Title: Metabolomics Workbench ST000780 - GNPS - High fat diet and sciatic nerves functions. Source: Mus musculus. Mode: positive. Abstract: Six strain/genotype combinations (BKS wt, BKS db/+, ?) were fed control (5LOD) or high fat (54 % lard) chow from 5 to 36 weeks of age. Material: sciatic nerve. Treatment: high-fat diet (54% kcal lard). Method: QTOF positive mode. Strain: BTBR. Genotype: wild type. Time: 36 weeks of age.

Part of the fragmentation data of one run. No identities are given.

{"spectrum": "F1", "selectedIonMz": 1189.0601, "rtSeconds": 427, "masses": [1183.7192, 1183.3846, 1178.0497, 1177.7157, 1173.2645, 1120.6958, 1120.3585, 1087.6685, 1087.3375, 1050.1954, 993.6477, 937.1044, 760.5852, 289.1529], "heights": [967, 999, 102, 110, 97, 343, 338, 72, 83, 83, 86, 78, 71, 90]}

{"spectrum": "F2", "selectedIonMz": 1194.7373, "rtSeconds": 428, "masses": [1189.3966, 1189.0609, 1184.0557, 1183.7220, 1183.3868, 1178.0463, 1177.7161, 1173.2616, 1120.6965, 1120.3621, 1087.6748, 1087.3403, 1050.1937, 289.1516], "heights": [102, 117, 88, 888, 999, 103, 107, 109, 401, 363, 84, 85, 87, 101]}

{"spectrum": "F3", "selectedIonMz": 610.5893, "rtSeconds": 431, "masses": [610.5856, 593.5032, 592.5627, 575.4933, 574.5529, 534.5242, 339.2791, 338.2773, 313.2645, 312.2594, 311.2576, 264.2686, 252.2675, 59.0629], "heights": [999, 52, 266, 178, 85, 60, 46, 63, 40, 64, 37, 161, 30, 426]}

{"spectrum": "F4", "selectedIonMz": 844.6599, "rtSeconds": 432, "masses": [786.5989, 659.5953, 184.0731], "heights": [631, 999, 72]}

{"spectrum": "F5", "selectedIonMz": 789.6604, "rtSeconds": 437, "masses": [772.6252, 754.6159, 610.5735, 592.5644, 576.5682, 574.5546, 562.5547, 264.2689, 252.2684], "heights": [378, 999, 53, 423, 47, 335, 70, 124, 24]}

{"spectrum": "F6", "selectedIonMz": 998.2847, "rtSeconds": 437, "masses": [998.2838, 963.3052, 963.2526, 947.2204, 741.2034, 519.1383, 503.1076, 445.1167, 429.0885, 371.0994, 355.0704, 341.0183, 281.0513, 267.0002], "heights": [999, 16, 105, 15, 12, 26, 70, 109, 135, 175, 174, 56, 57, 14]}

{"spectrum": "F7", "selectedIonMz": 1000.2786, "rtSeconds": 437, "masses": [1000.2881, 965.2468, 447.1178, 446.1207, 445.1177, 431.0900, 429.0918, 373.0988, 372.1046, 371.1021, 357.0679, 356.0718, 355.0708, 281.0492], "heights": [999, 132, 53, 35, 56, 76, 76, 52, 53, 105, 51, 39, 112, 45]}

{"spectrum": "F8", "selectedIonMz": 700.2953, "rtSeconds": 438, "masses": [390.2884, 388.2604, 364.2667, 337.2720, 311.2542, 264.2750, 59.0620], "heights": [167, 222, 108, 999, 697, 92, 87]}

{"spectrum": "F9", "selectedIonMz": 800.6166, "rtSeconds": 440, "masses": [800.6210, 782.6403, 740.4910, 638.6047, 621.5444, 620.5887, 619.5837, 603.5337, 602.5787, 601.5756, 341.3061, 339.2901, 337.2756, 184.0736], "heights": [999, 489, 43, 36, 51, 129, 38, 155, 118, 41, 59, 63, 46, 129]}

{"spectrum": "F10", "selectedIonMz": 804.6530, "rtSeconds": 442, "masses": [746.6037, 663.5690, 619.5704, 417.3366, 415.3211, 390.2781, 389.3064, 388.2614, 184.0733], "heights": [999, 94, 32, 142, 70, 28, 35, 50, 166]}

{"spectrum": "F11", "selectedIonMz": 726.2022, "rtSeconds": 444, "masses": [724.1817, 708.5190, 683.5136, 587.5361, 585.5312, 585.5068, 392.2927, 390.2792, 388.2600, 363.2811, 339.2878, 337.2744, 335.2556, 264.2714], "heights": [30, 40, 86, 37, 330, 77, 48, 115, 366, 57, 999, 239, 48, 31]}

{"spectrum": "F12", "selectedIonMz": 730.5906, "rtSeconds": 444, "masses": [728.2251, 712.5512, 589.5476, 588.5407, 587.5384, 464.3034, 463.3001, 392.2834, 391.2807, 390.2771, 341.2964, 340.2934, 339.2899, 338.2773], "heights": [38, 91, 775, 103, 62, 75, 76, 354, 534, 333, 644, 999, 689, 43]}

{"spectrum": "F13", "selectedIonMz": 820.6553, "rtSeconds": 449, "masses": [802.6548, 762.5991, 679.5676, 635.5887, 634.5854, 184.0741], "heights": [31, 999, 72, 155, 30, 193]}

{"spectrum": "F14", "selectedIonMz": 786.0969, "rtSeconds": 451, "masses": [783.6265, 768.6332, 767.6484, 624.5842, 606.5773, 590.5879, 588.5718, 576.5721, 264.2694, 252.2689, 250.2540, 184.0734], "heights": [27, 999, 85, 23, 419, 50, 387, 69, 177, 24, 21, 766]}

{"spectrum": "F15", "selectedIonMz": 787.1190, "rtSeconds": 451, "masses": [769.6348, 768.6325, 624.5912, 607.5844, 606.5802, 590.5861, 589.5759, 588.5708, 576.5685, 265.2725, 264.2688, 252.2678, 185.0755, 184.0733], "heights": [500, 999, 33, 149, 454, 53, 154, 449, 94, 37, 284, 45, 33, 361]}

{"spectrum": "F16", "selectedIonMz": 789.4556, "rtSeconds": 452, "masses": [787.0861, 771.6432, 525.3763, 524.3705, 185.0764, 184.9626, 184.0737, 125.0007, 86.0980], "heights": [137, 20, 33, 22, 390, 22, 999, 72, 30]}

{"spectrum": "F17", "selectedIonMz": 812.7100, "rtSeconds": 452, "masses": [810.0626, 794.6537, 632.5979, 614.5857, 264.2685, 185.0764, 184.0734, 124.9997], "heights": [46, 371, 105, 83, 33, 200, 999, 29]}

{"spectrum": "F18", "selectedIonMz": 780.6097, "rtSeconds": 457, "masses": [780.6012, 762.5783, 639.5682, 540.3461, 417.3367, 393.3351, 393.2954, 392.2936, 391.3205, 390.2764, 389.2987, 388.2926, 387.2897, 364.2618], "heights": [999, 11, 137, 12, 192, 14, 7, 8, 87, 29, 16, 24, 11, 63]}

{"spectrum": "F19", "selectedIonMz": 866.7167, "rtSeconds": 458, "masses": [866.7183, 863.9144, 830.6479, 808.6663, 790.6534, 646.6153, 628.5978, 610.5909, 264.2687, 262.2542, 262.0511, 184.0725, 59.0627], "heights": [999, 6, 5, 56, 215, 15, 110, 23, 14, 11, 28, 9, 24]}

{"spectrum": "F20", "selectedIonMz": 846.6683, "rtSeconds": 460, "masses": [788.6133, 661.6104, 352.2853, 184.0737], "heights": [999, 990, 21, 122]}

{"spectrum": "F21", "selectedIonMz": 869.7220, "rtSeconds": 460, "masses": [869.7339, 811.6661, 811.5909, 788.6198, 770.6536, 752.6382, 690.6422, 684.5952, 662.6132, 661.6080, 590.5855, 264.2697, 207.9981, 184.0733], "heights": [575, 999, 37, 50, 183, 314, 42, 132, 70, 118, 123, 39, 125, 173]}

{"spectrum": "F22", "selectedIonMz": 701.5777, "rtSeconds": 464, "masses": [701.5736, 663.4455, 607.3824, 560.5848, 551.3425, 495.2782, 495.2556, 439.2090, 311.2579, 184.0761, 59.0632], "heights": [999, 44, 56, 27, 119, 94, 144, 24, 35, 8, 299]}

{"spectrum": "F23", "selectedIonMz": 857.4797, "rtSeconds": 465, "masses": [857.4791, 840.6773, 813.6944, 799.6726, 799.6267, 782.6517, 781.6530, 602.5711, 250.2586, 195.0591, 195.0359, 184.0737, 116.9637], "heights": [999, 25, 24, 68, 30, 65, 18, 21, 25, 13, 648, 96, 18]}

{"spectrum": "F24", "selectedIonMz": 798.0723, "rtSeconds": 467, "masses": [780.6661, 779.6596, 657.5936, 617.6083, 616.5981, 601.6104, 599.6013, 587.5909, 389.3077, 264.2670, 263.2569, 262.2536, 250.2546, 184.0724], "heights": [76, 999, 31, 357, 36, 28, 123, 29, 29, 47, 77, 176, 31, 26]}

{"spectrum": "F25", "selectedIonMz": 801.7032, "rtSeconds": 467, "masses": [785.4872, 783.6493, 639.6106, 621.5981, 620.5972, 605.6035, 603.5875, 602.5856, 591.5887, 590.5871, 282.2796, 265.2720, 264.2683, 252.2690], "heights": [67, 990, 133, 999, 287, 178, 638, 240, 232, 60, 51, 167, 205, 72]}

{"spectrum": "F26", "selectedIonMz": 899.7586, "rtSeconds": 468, "masses": [899.7623, 841.6494, 800.6596, 782.6494, 714.6526, 638.6053, 620.5966, 604.6102, 602.5862, 590.5853, 264.2698], "heights": [671, 21, 223, 999, 84, 32, 364, 29, 246, 38, 79]}

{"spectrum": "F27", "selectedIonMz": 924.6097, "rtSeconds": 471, "masses": [924.6033, 866.6642, 864.6164, 739.6599, 730.5722, 646.6114, 628.6053, 589.5540, 462.2946, 392.2925, 339.2893, 264.2691, 195.0362, 116.9687], "heights": [999, 109, 17, 65, 579, 15, 23, 80, 17, 116, 164, 13, 218, 18]}

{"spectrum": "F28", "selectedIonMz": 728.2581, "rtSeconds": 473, "masses": [710.5896, 587.5367, 462.2985, 390.2766, 339.2890, 337.2790, 305.2843, 292.2992], "heights": [46, 304, 67, 504, 999, 29, 24, 34]}

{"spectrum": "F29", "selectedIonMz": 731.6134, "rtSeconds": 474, "masses": [729.2352, 713.5648, 590.5588, 589.5534, 463.3016, 462.2990, 393.2966, 392.2929, 340.2935, 339.2896, 308.3010, 307.2980, 295.3183, 294.3159], "heights": [29, 84, 610, 55, 88, 72, 567, 559, 999, 999, 80, 63, 44, 43]}

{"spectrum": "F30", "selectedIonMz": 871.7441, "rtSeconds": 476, "masses": [871.7389, 836.6892, 813.6826, 795.6738, 784.6646, 766.6502, 686.6138, 604.6013, 264.2673, 184.0723], "heights": [574, 25, 999, 81, 91, 164, 25, 73, 34, 179]}
